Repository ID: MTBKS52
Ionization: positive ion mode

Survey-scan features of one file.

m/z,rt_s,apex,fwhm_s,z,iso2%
171.999,191,1.0e1,6,-,-
115.967,192,1.5e1,8,-,-
112.017,192,1.3e1,11,-,-
143.964,192,9.1e0,5,-,-
146.062,193,3.5e1,2,-,-
159.095,193,1.6e1,3,-,-
209.099,194,2.5e1,3,-,-
427.080,194,1.1e1,4,-,-
117.936,195,1.3e1,4,-,-
140.051,195,2.3e1,3,-,-
114.973,196,1.1e1,5,-,-
396.062,196,1.1e1,3,-,-
165.053,196,1.0e1,4,-,-
111.023,197,3.1e1,3,-,-
115.963,197,1.3e1,6,-,-
112.014,197,1.3e1,5,-,-
241.887,197,9.1e0,5,-,-
409.077,198,2.3e1,2,-,-
386.098,198,1.2e1,3,-,-
111.020,199,3.7e1,7,-,-
112.960,200,1.6e1,13,-,-
305.161,200,1.5e1,4,-,-
115.967,200,1.8e1,7,-,-
169.053,200,1.5e1,4,-,-
169.980,201,1.5e1,3,-,-
117.939,201,1.4e1,3,-,-
186.955,202,3.6e1,8,-,-
625.128,202,1.0e1,3,-,-
305.994,203,2.3e1,4,-,-
529.994,203,1.0e1,3,-,-
826.085,203,4.7e1,3,-,-
369.081,203,2.2e1,4,-,-
441.009,203,2.1e1,3,-,-
425.055,203,1.8e1,4,-,-
307.997,203,1.1e1,4,-,-
524.737,203,9.1e0,3,-,-
439.997,204,2.8e1,3,-,-
486.014,204,1.8e1,2,-,-
111.987,206,1.8e1,4,-,-
551.925,206,9.1e0,4,-,-
117.939,207,1.1e1,10,-,-
158.000,210,1.2e1,7,-,-
236.936,210,1.0e1,4,-,-
112.957,210,1.0e1,7,-,-
111.018,211,2.7e1,6,-,-
159.962,211,1.1e1,5,-,-
145.961,211,9.1e0,3,-,-
110.019,211,1.2e1,4,-,-
611.157,212,2.3e1,3,-,-
154.993,213,1.4e1,6,-,-
186.959,213,3.7e1,21,-,-
594.793,214,1.3e1,3,-,-
386.087,214,2.2e1,4,-,-
112.016,214,1.5e1,14,-,-
377.183,215,1.4e1,4,-,-
158.004,215,1.3e1,10,-,-
497.022,215,9.5e0,4,-,-
344.233,216,1.3e1,2,-,-
159.967,216,9.1e0,5,-,-
169.982,217,1.6e1,8,-,-
349.188,217,1.2e1,3,-,-
613.132,218,3.0e1,3,-,-
579.144,218,2.6e1,3,-,-
634.047,218,2.6e1,3,-,-
635.080,218,2.2e1,3,-,-
117.962,218,1.4e1,6,-,-
563.132,218,2.7e1,4,-,-
241.880,219,1.0e1,4,-,-
112.014,220,1.3e1,4,-,-
114.972,220,1.7e1,15,-,-
100.509,220,1.0e1,17,-,-
182.975,221,2.1e1,3,-,-
159.967,221,1.3e1,8,-,-
671.176,222,9.1e0,4,-,-
141.959,223,4.5e1,5,-,-
492.115,224,1.5e1,4,-,-
145.937,224,1.2e1,4,-,-
110.018,224,1.1e1,9,-,-
171.996,225,1.4e1,11,-,-
139.021,226,1.3e1,4,-,-
158.006,226,1.2e1,4,-,-
111.987,228,1.7e1,5,-,-
145.930,228,1.3e1,5,-,-
1163.296,229,2.7e1,4,-,-
1185.289,229,1.6e1,4,-,-
169.982,229,1.0e1,4,-,-
597.149,229,4.3e1,5,-,-
924.626,229,3.4e1,4,-,-
634.555,229,2.4e1,3,1,-
619.105,229,2.1e1,6,-,-
600.124,229,1.8e1,5,-,-
1246.223,229,9.1e0,4,-,-
112.962,230,1.1e1,8,-,-
583.545,230,4.1e1,6,-,-
388.256,230,1.6e1,2,-,-
1162.301,231,3.2e1,2,-,-
724.050,231,2.0e1,6,-,-
1185.264,231,1.9e1,5,-,-
676.082,231,1.9e1,3,-,-
1794.354,231,1.7e1,5,-,-
